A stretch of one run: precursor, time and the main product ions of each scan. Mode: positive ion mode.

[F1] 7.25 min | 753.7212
mz:235.031 RelativeIntensity:37 / mz:262.934 RelativeIntensity:35 / mz:317.020 RelativeIntensity:28 / mz:345.987 RelativeIntensity:60 / mz:362.048 RelativeIntensity:647 / mz:363.062 RelativeIntensity:89 / mz:444.756 RelativeIntensity:33 / mz:445.159 RelativeIntensity:90 / mz:461.068 RelativeIntensity:516 / mz:462.036 RelativeIntensity:118 / mz:473.119 RelativeIntensity:63 / mz:488.559 RelativeIntensity:30 / mz:489.056 RelativeIntensity:693 / mz:490.090 RelativeIntensity:223 / mz:509.030 RelativeIntensity:47 / mz:527.142 RelativeIntensity:102 / mz:560.214 RelativeIntensity:30 / mz:572.191 RelativeIntensity:69 / mz:573.249 RelativeIntensity:28 / mz:588.222 RelativeIntensity:999 / mz:589.176 RelativeIntensity:177 / mz:735.266 RelativeIntensity:41

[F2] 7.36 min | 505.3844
mz:175.987 RelativeIntensity:149 / mz:188.070 RelativeIntensity:45 / mz:233.045 RelativeIntensity:118 / mz:261.000 RelativeIntensity:53 / mz:279.040 RelativeIntensity:999 / mz:279.996 RelativeIntensity:89 / mz:289.004 RelativeIntensity:236 / mz:290.028 RelativeIntensity:52 / mz:328.069 RelativeIntensity:225 / mz:334.962 RelativeIntensity:412 / mz:335.980 RelativeIntensity:47 / mz:346.051 RelativeIntensity:809 / mz:347.058 RelativeIntensity:185 / mz:358.011 RelativeIntensity:121 / mz:459.085 RelativeIntensity:402 / mz:460.094 RelativeIntensity:46 / mz:468.997 RelativeIntensity:144 / mz:470.153 RelativeIntensity:45 / mz:484.842 RelativeIntensity:66 / mz:487.096 RelativeIntensity:759 / mz:488.074 RelativeIntensity:263 / mz:489.064 RelativeIntensity:146

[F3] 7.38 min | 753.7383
mz:346.018 RelativeIntensity:459 / mz:362.061 RelativeIntensity:223 / mz:445.102 RelativeIntensity:526 / mz:446.069 RelativeIntensity:96 / mz:461.048 RelativeIntensity:181 / mz:473.099 RelativeIntensity:976 / mz:474.128 RelativeIntensity:191 / mz:489.099 RelativeIntensity:344 / mz:490.047 RelativeIntensity:84 / mz:527.170 RelativeIntensity:157 / mz:572.204 RelativeIntensity:999 / mz:573.240 RelativeIntensity:352 / mz:588.174 RelativeIntensity:210 / mz:608.189 RelativeIntensity:78 / mz:705.195 RelativeIntensity:75 / mz:718.274 RelativeIntensity:81 / mz:733.331 RelativeIntensity:205 / mz:734.200 RelativeIntensity:121 / mz:735.187 RelativeIntensity:331 / mz:735.340 RelativeIntensity:121 / mz:736.120 RelativeIntensity:103 / mz:736.335 RelativeIntensity:128

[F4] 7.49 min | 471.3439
mz:154.147 RelativeIntensity:75 / mz:199.070 RelativeIntensity:141 / mz:226.953 RelativeIntensity:139 / mz:245.074 RelativeIntensity:999 / mz:246.060 RelativeIntensity:173 / mz:255.075 RelativeIntensity:237 / mz:294.060 RelativeIntensity:48 / mz:300.993 RelativeIntensity:338 / mz:302.046 RelativeIntensity:48 / mz:312.081 RelativeIntensity:824 / mz:313.003 RelativeIntensity:66 / mz:358.037 RelativeIntensity:370 / mz:359.098 RelativeIntensity:98 / mz:396.700 RelativeIntensity:54 / mz:397.020 RelativeIntensity:126 / mz:425.097 RelativeIntensity:585 / mz:426.080 RelativeIntensity:89 / mz:435.138 RelativeIntensity:222 / mz:436.226 RelativeIntensity:87 / mz:452.061 RelativeIntensity:49 / mz:453.090 RelativeIntensity:987 / mz:454.107 RelativeIntensity:248

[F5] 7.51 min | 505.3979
mz:239.124 RelativeIntensity:169 / mz:279.044 RelativeIntensity:351 / mz:327.994 RelativeIntensity:146 / mz:334.891 RelativeIntensity:137 / mz:335.075 RelativeIntensity:104 / mz:346.028 RelativeIntensity:223 / mz:358.794 RelativeIntensity:111 / mz:403.877 RelativeIntensity:124 / mz:443.043 RelativeIntensity:255 / mz:444.070 RelativeIntensity:116 / mz:459.057 RelativeIntensity:119 / mz:460.025 RelativeIntensity:149 / mz:469.072 RelativeIntensity:335 / mz:471.114 RelativeIntensity:307 / mz:473.101 RelativeIntensity:195 / mz:474.236 RelativeIntensity:103 / mz:475.176 RelativeIntensity:107 / mz:485.064 RelativeIntensity:450 / mz:486.087 RelativeIntensity:115 / mz:487.033 RelativeIntensity:615 / mz:488.051 RelativeIntensity:425 / mz:489.043 RelativeIntensity:999

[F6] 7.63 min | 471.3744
mz:224.989 RelativeIntensity:111 / mz:226.968 RelativeIntensity:110 / mz:245.042 RelativeIntensity:629 / mz:300.965 RelativeIntensity:213 / mz:312.069 RelativeIntensity:715 / mz:356.879 RelativeIntensity:185 / mz:358.087 RelativeIntensity:208 / mz:364.965 RelativeIntensity:142 / mz:397.047 RelativeIntensity:122 / mz:407.034 RelativeIntensity:148 / mz:425.065 RelativeIntensity:212 / mz:426.160 RelativeIntensity:169 / mz:429.034 RelativeIntensity:173 / mz:432.935 RelativeIntensity:197 / mz:434.995 RelativeIntensity:167 / mz:436.035 RelativeIntensity:125 / mz:437.089 RelativeIntensity:144 / mz:442.121 RelativeIntensity:108 / mz:451.126 RelativeIntensity:764 / mz:452.100 RelativeIntensity:594 / mz:453.070 RelativeIntensity:999 / mz:454.141 RelativeIntensity:331

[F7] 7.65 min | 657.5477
mz:295.021 RelativeIntensity:346 / mz:337.011 RelativeIntensity:164 / mz:338.063 RelativeIntensity:28 / mz:384.979 RelativeIntensity:220 / mz:386.053 RelativeIntensity:34 / mz:392.988 RelativeIntensity:58 / mz:402.991 RelativeIntensity:69 / mz:411.030 RelativeIntensity:999 / mz:412.010 RelativeIntensity:185 / mz:429.034 RelativeIntensity:31 / mz:429.939 RelativeIntensity:28 / mz:517.109 RelativeIntensity:36 / mz:525.169 RelativeIntensity:272 / mz:526.131 RelativeIntensity:123 / mz:527.192 RelativeIntensity:33 / mz:543.150 RelativeIntensity:287 / mz:544.175 RelativeIntensity:96 / mz:619.918 RelativeIntensity:33 / mz:637.273 RelativeIntensity:54 / mz:639.303 RelativeIntensity:266 / mz:640.271 RelativeIntensity:72 / mz:641.323 RelativeIntensity:48

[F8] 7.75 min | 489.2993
mz:175.138 RelativeIntensity:37 / mz:191.064 RelativeIntensity:117 / mz:191.962 RelativeIntensity:26 / mz:193.035 RelativeIntensity:171 / mz:208.998 RelativeIntensity:381 / mz:210.016 RelativeIntensity:56 / mz:211.068 RelativeIntensity:162 / mz:226.974 RelativeIntensity:35 / mz:242.998 RelativeIntensity:43 / mz:417.058 RelativeIntensity:73 / mz:435.028 RelativeIntensity:239 / mz:435.988 RelativeIntensity:93 / mz:452.057 RelativeIntensity:51 / mz:453.023 RelativeIntensity:999 / mz:453.750 RelativeIntensity:44 / mz:454.082 RelativeIntensity:228 / mz:469.052 RelativeIntensity:74 / mz:470.090 RelativeIntensity:44 / mz:470.479 RelativeIntensity:54 / mz:471.023 RelativeIntensity:670 / mz:471.514 RelativeIntensity:49 / mz:471.996 RelativeIntensity:86

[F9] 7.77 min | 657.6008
mz:181.944 RelativeIntensity:74 / mz:295.011 RelativeIntensity:571 / mz:296.002 RelativeIntensity:79 / mz:336.999 RelativeIntensity:194 / mz:367.047 RelativeIntensity:180 / mz:384.981 RelativeIntensity:541 / mz:393.023 RelativeIntensity:210 / mz:402.954 RelativeIntensity:75 / mz:411.022 RelativeIntensity:999 / mz:412.051 RelativeIntensity:165 / mz:516.189 RelativeIntensity:118 / mz:525.169 RelativeIntensity:539 / mz:526.265 RelativeIntensity:248 / mz:543.117 RelativeIntensity:558 / mz:543.229 RelativeIntensity:84 / mz:544.195 RelativeIntensity:384 / mz:545.205 RelativeIntensity:95 / mz:619.218 RelativeIntensity:83 / mz:637.124 RelativeIntensity:238 / mz:638.372 RelativeIntensity:196 / mz:639.307 RelativeIntensity:786 / mz:640.317 RelativeIntensity:421

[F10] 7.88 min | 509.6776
mz:178.037 RelativeIntensity:31 / mz:247.019 RelativeIntensity:50 / mz:249.036 RelativeIntensity:139 / mz:249.979 RelativeIntensity:59 / mz:250.948 RelativeIntensity:67 / mz:264.926 RelativeIntensity:110 / mz:266.924 RelativeIntensity:58 / mz:279.999 RelativeIntensity:31 / mz:281.072 RelativeIntensity:44 / mz:282.939 RelativeIntensity:517 / mz:284.968 RelativeIntensity:56 / mz:335.921 RelativeIntensity:31 / mz:345.870 RelativeIntensity:50 / mz:347.924 RelativeIntensity:31 / mz:352.892 RelativeIntensity:120 / mz:393.022 RelativeIntensity:44 / mz:447.055 RelativeIntensity:126 / mz:473.053 RelativeIntensity:37 / mz:489.137 RelativeIntensity:59 / mz:491.063 RelativeIntensity:999 / mz:492.040 RelativeIntensity:221 / mz:493.105 RelativeIntensity:93

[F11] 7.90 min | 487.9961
mz:173.087 RelativeIntensity:44 / mz:191.043 RelativeIntensity:307 / mz:191.996 RelativeIntensity:61 / mz:209.016 RelativeIntensity:981 / mz:210.037 RelativeIntensity:117 / mz:225.017 RelativeIntensity:83 / mz:242.992 RelativeIntensity:140 / mz:405.069 RelativeIntensity:70 / mz:415.020 RelativeIntensity:89 / mz:423.061 RelativeIntensity:323 / mz:424.099 RelativeIntensity:110 / mz:433.039 RelativeIntensity:444 / mz:434.034 RelativeIntensity:144 / mz:435.053 RelativeIntensity:41 / mz:450.354 RelativeIntensity:44 / mz:451.029 RelativeIntensity:999 / mz:452.023 RelativeIntensity:260 / mz:452.975 RelativeIntensity:42 / mz:468.555 RelativeIntensity:140 / mz:469.043 RelativeIntensity:649 / mz:469.493 RelativeIntensity:74 / mz:470.004 RelativeIntensity:99

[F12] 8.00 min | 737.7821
mz:219.001 RelativeIntensity:34 / mz:247.052 RelativeIntensity:20 / mz:265.047 RelativeIntensity:31 / mz:274.949 RelativeIntensity:28 / mz:328.031 RelativeIntensity:31 / mz:329.051 RelativeIntensity:19 / mz:346.022 RelativeIntensity:784 / mz:347.044 RelativeIntensity:128 / mz:427.029 RelativeIntensity:27 / mz:445.097 RelativeIntensity:706 / mz:446.070 RelativeIntensity:158 / mz:455.082 RelativeIntensity:27 / mz:473.073 RelativeIntensity:999 / mz:474.016 RelativeIntensity:207 / mz:493.062 RelativeIntensity:29 / mz:511.131 RelativeIntensity:62 / mz:544.241 RelativeIntensity:72 / mz:554.172 RelativeIntensity:25 / mz:572.227 RelativeIntensity:917 / mz:573.155 RelativeIntensity:159 / mz:573.292 RelativeIntensity:47 / mz:719.522 RelativeIntensity:26

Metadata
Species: Fungi
MS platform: amaZon X
Study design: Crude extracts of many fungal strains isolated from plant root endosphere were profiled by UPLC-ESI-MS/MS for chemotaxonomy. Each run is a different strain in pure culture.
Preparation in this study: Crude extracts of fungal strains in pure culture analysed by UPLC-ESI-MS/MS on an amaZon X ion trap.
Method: UPLC-ESI-MS/MS, amaZon X
Material: crude extract of pure fungal culture
Setting: root endosphere isolate
Data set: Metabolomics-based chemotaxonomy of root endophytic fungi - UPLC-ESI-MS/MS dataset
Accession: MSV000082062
